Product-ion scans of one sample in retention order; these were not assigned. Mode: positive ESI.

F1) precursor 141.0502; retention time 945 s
Peak m/z;Intensity
95.009;73
96.963;66
113.019;693
127.034;999

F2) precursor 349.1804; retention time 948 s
Peak m/z;Intensity
272.981;28
307.219;33
335.154;40
349.184;999

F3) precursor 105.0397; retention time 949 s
Peak m/z;Intensity
60.044;109
70.065;481
88.076;999

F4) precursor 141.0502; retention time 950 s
Peak m/z;Intensity
95.009;66
96.963;49
99.004;42
113.019;739
127.013;45
127.034;999

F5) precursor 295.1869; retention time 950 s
Peak m/z;Intensity
54.938;43
60.081;999
84.959;120
90.977;79
95.085;42
158.963;59
174.899;107
192.910;83
201.864;41
208.883;125
226.893;80
236.878;145
248.900;207
250.895;126
254.886;120
266.910;117
268.906;113
280.918;74
281.915;69

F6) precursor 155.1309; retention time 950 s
Peak m/z;Intensity
60.081;574
93.935;50
95.008;54
99.003;100
106.943;650
108.959;714
108.990;74
109.967;40
113.019;999
118.942;56
120.959;112
122.975;219
123.004;92
124.954;121
126.970;44
127.002;50
127.034;180
136.954;88
138.969;48
141.013;546

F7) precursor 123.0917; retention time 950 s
Peak m/z;Intensity
59.930;41
60.938;60
76.933;20
77.941;42
81.070;20
90.949;18
93.936;73
94.944;50
95.951;23
106.943;402
107.945;19
108.959;206
109.966;36
118.943;16
120.959;41
123.093;999

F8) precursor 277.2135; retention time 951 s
Peak m/z;Intensity
56.964;26
60.081;27
84.960;94
90.976;28
147.043;40
165.054;56
171.062;29
173.078;50
193.948;30
203.932;36
220.905;45
221.117;38
221.941;46
231.054;85
231.931;140
245.069;36
248.930;130
249.939;163
263.945;44
277.213;999

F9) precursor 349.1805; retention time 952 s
Peak m/z;Intensity
89.059;20
95.087;18
116.985;25
173.010;39
174.990;66
189.005;43
217.214;56
272.981;27
289.210;132
303.147;61
303.221;26
306.220;26
307.217;209
321.153;47
321.231;22
322.156;22
335.151;28
342.795;18
349.182;999

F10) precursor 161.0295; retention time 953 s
Peak m/z;Intensity
96.937;92
97.004;62
113.019;111
115.014;999
127.034;400
129.030;953
133.024;88
146.974;62
147.014;53
147.040;62

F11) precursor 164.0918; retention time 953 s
Peak m/z;Intensity
55.945;48
68.982;192
72.937;67
74.953;71
86.993;119
87.971;162
88.968;191
90.947;56
99.935;836
101.008;508
103.966;48
104.963;309
117.946;539
118.943;55
119.019;999
131.961;242
132.958;115
133.034;80
135.956;80
137.029;87
149.972;109
150.969;68

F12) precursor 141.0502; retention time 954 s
Peak m/z;Intensity
95.008;53
96.963;64
113.019;657
127.034;999

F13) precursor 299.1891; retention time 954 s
Peak m/z;Intensity
56.965;47
267.162;175
285.173;999
286.177;55
299.187;146

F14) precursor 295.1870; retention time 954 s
Peak m/z;Intensity
60.081;999
84.960;90
90.976;62
174.900;55
192.911;50
208.882;90
226.894;64
236.877;98
248.900;92
250.894;87
254.886;70
266.912;67
268.906;105

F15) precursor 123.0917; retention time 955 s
Peak m/z;Intensity
59.930;46
60.938;56
76.933;15
77.941;41
81.070;24
93.936;61
94.944;36
95.951;21
106.943;335
108.959;187
109.967;26
120.959;36
123.093;999

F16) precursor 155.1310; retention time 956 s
Peak m/z;Intensity
60.081;727
90.948;46
93.935;58
95.008;60
99.003;100
106.943;754
108.959;791
108.990;64
113.019;999
118.942;56
120.959;109
122.975;218
123.004;98
124.954;128
127.002;47
127.034;164
136.954;96
138.970;42
141.013;583

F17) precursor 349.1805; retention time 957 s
Peak m/z;Intensity
58.004;29
174.992;35
189.005;46
289.206;95
307.217;88
321.154;69
335.156;36
349.182;999

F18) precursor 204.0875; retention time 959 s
Peak m/z;Intensity
57.070;309
116.052;811
148.079;999
172.115;229

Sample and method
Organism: Mus musculus
Mass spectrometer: Q Exactive HF
Run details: material: pancreatic islets
Project: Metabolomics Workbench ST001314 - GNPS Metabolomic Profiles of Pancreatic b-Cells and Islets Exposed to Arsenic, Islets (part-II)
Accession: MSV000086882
